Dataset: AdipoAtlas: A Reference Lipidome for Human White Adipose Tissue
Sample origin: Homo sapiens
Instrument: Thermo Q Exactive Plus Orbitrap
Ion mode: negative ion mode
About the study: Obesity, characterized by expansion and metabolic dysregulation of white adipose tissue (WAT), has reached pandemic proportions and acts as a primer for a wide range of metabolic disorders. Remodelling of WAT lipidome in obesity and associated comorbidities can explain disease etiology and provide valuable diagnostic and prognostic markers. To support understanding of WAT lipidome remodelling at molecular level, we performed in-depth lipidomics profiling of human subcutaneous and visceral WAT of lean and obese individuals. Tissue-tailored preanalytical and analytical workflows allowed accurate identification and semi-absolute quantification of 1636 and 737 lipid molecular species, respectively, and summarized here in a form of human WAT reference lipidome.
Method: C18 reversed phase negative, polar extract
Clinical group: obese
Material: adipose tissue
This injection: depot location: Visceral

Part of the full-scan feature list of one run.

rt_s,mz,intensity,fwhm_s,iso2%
1449,112.985,7.9e6,3,-
1449,248.960,2.8e6,51,-
1449,174.956,2.7e6,51,-
1451,112.985,7.7e6,2,-
1453,158.978,1.3e6,26,-
1456,112.985,7.6e6,5,-
1457,112.986,7.0e6,2,-
1463,112.985,7.1e6,7,-
1464,212.075,1.8e6,9,-
1468,212.075,1.8e6,7,-
1468,132.868,1.4e6,5,-
1472,248.960,3.0e6,17,-
1474,132.868,1.5e6,9,-
1475,112.986,6.8e6,2,-
1479,112.986,7.5e6,3,-
1482,112.985,7.8e6,3,-
1484,212.075,1.9e6,19,-
1488,112.985,7.6e6,3,-
1488,158.978,1.4e6,36,-
1491,112.985,7.3e6,10,-
1500,212.075,1.9e6,9,-
1504,112.985,7.1e6,3,-
1507,132.868,1.4e6,3,-
1507,212.075,1.9e6,9,-
1509,112.985,7.2e6,17,-
1510,158.978,1.3e6,4,-
1510,132.868,1.6e6,6,-
1517,132.868,1.6e6,6,-
1519,212.075,1.8e6,8,-
1519,132.868,1.5e6,4,-
1529,212.075,1.9e6,4,-
1529,132.868,1.6e6,3,-
1533,212.075,1.7e6,5,-
1534,112.986,7.2e6,2,-
1538,158.978,1.3e6,39,-
1539,212.075,1.8e6,21,-
1545,112.985,7.3e6,16,-
1546,132.868,1.7e6,4,-
1549,132.868,1.7e6,4,-
1551,112.986,6.9e6,2,-
1554,112.985,7.4e6,6,-
1554,248.960,3.3e6,121,-
1559,132.868,1.6e6,3,-
1559,112.985,7.4e6,9,-
1560,158.978,1.4e6,10,-
1562,212.075,1.8e6,7,-
1566,112.986,7.1e6,2,-
1571,132.868,1.8e6,3,-
1571,112.985,7.1e6,3,-
1572,212.075,1.9e6,24,-
1574,112.985,7.2e6,8,-
1575,132.868,1.6e6,3,-
1581,132.868,1.8e6,2,-
1584,158.978,1.4e6,25,-
1585,112.985,7.4e6,5,-
1586,132.868,1.9e6,6,-
1590,112.985,6.9e6,3,-
1596,212.075,1.7e6,4,-
1598,212.075,1.7e6,4,-
1600,248.960,3.0e6,4,-
1600,132.868,1.9e6,5,-
1601,112.985,7.1e6,4,-
1603,112.986,6.5e6,2,-
1603,132.868,2.0e6,5,-
1605,112.985,7.0e6,4,-
1606,212.075,1.7e6,9,-
1611,112.986,6.5e6,2,-
1613,112.985,7.1e6,6,-
1615,132.868,2.1e6,4,-
1618,112.985,7.3e6,10,-
1618,158.978,1.4e6,35,-
1619,132.868,2.1e6,6,-
1625,212.075,1.7e6,6,-
1626,112.986,6.9e6,3,-
1627,132.868,2.0e6,2,-
1632,112.985,7.1e6,4,-
1632,212.075,1.7e6,6,-
1633,132.868,2.1e6,8,-
1637,212.075,1.8e6,6,-
1641,132.868,2.3e6,12,-
1646,248.960,3.3e6,46,-
1648,112.985,8.4e6,15,-
1648,316.948,3.2e6,343,-
1648,384.935,2.2e6,164,-
1648,452.923,2.0e6,160,3
1648,520.910,1.5e6,159,-
1650,174.956,9.5e6,6,-
1650,112.986,7.5e6,3,-
1650,132.868,4.9e6,2,-
1650,362.941,1.4e6,7,13
1650,158.978,3.3e6,6,14
1650,226.966,1.7e6,6,13
1651,134.865,6.4e6,3,-
1651,378.918,1.8e6,11,2
1651,132.868,6.4e6,4,-
1651,136.863,1.6e6,7,-
1651,310.931,1.3e6,8,-
1652,234.761,2.9e6,4,-
1652,242.943,2.6e6,8,2
1652,232.764,4.6e6,4,-
1652,230.766,2.5e6,5,-
1652,440.889,1.7e6,5,-
1653,288.936,1.8e6,6,13
1654,372.901,2.0e6,9,2
1654,502.859,1.6e6,8,-
1655,108.935,2.0e6,4,-
1655,174.956,2.2e7,6,1
1655,304.914,7.1e6,5,2
1655,196.805,2.1e6,5,-
1656,198.803,2.4e6,23,-
1656,434.872,2.1e6,8,2
1657,108.935,2.5e6,2,-
1657,174.956,2.4e7,3,1
1658,162.844,2.0e6,6,-
1658,146.961,1.5e6,7,2
1659,162.844,2.3e6,7,-
1659,164.842,1.8e6,21,-
1661,108.935,3.8e6,7,-
1661,212.075,1.5e6,8,-
1663,110.934,1.9e6,3,-
1663,174.871,1.3e6,16,-
1664,172.873,1.4e6,13,-
1664,128.883,1.3e6,15,-
1665,108.935,3.7e6,10,-
1665,110.934,1.9e6,6,-
1666,162.844,1.8e6,3,-
1668,110.934,1.6e6,4,-
1672,212.075,1.6e6,7,-
1674,108.935,2.6e6,3,-
1677,108.935,2.3e6,2,-
1683,108.935,1.6e6,2,-
1688,108.935,1.4e6,5,-
1692,108.935,1.2e6,8,-
1697,212.075,1.5e6,43,-
1700,132.868,1.7e6,3,-
1705,132.868,1.8e6,6,-
1714,132.868,2.0e6,8,-
1714,232.764,1.9e6,96,-
1714,234.761,1.2e6,90,-
1717,178.978,1.2e6,59,-
1731,132.868,2.1e6,20,-
1738,132.868,2.2e6,2,-
1738,178.978,1.4e6,13,-
1739,132.868,2.1e6,3,-
1741,174.956,3.0e6,302,-
1741,212.075,1.4e6,25,-
1746,132.868,2.2e6,11,-
1751,132.868,2.0e6,4,-
1759,112.986,1.3e6,5,-
1764,132.868,2.1e6,3,-
1768,132.868,2.2e6,6,-
1778,132.868,2.1e6,12,-
1784,112.986,1.2e6,19,-
1793,112.986,1.2e6,4,-
1793,132.868,2.0e6,10,-
1800,132.868,2.1e6,8,-
1802,178.978,2.1e6,65,-
1811,112.986,1.3e6,24,-
1814,132.868,1.9e6,5,-
1824,132.868,2.0e6,13,-
1828,132.868,1.9e6,9,-
1829,112.986,1.3e6,9,-
1835,212.075,1.5e6,240,-
1837,132.868,1.9e6,20,-
1851,112.986,1.2e6,10,-
1862,178.978,2.4e6,68,-
1863,132.868,1.9e6,19,-
1864,112.985,1.2e6,7,-
1883,132.868,1.7e6,3,-
1883,112.986,1.2e6,7,-
1884,132.868,1.8e6,5,-
1890,132.868,1.9e6,7,-
1893,132.868,1.8e6,8,-
1894,112.986,1.2e6,5,-
1904,112.986,1.2e6,11,-
1913,132.868,1.9e6,21,-
1917,132.868,1.8e6,17,-
1921,112.986,1.2e6,23,-
1943,132.868,1.8e6,13,-
1948,132.868,1.8e6,11,-
1950,112.986,1.3e6,9,-
1957,132.868,1.8e6,4,-
1957,112.986,1.2e6,4,-
1962,132.868,1.7e6,8,-
1962,112.986,1.3e6,12,-
1968,132.868,1.7e6,4,-
1976,132.868,1.8e6,9,-
1980,132.868,1.8e6,10,-
1981,112.986,1.2e6,14,-
1991,132.868,1.8e6,10,-
2003,132.868,1.8e6,11,-
2011,212.075,1.5e6,58,-
2014,132.868,1.7e6,5,-
2016,112.986,1.3e6,11,-
2017,132.868,1.6e6,5,-
2024,132.868,1.7e6,7,-
2031,132.868,1.7e6,6,-
2032,112.986,1.3e6,3,-
2036,112.986,1.3e6,7,-
2036,178.978,2.5e6,168,-
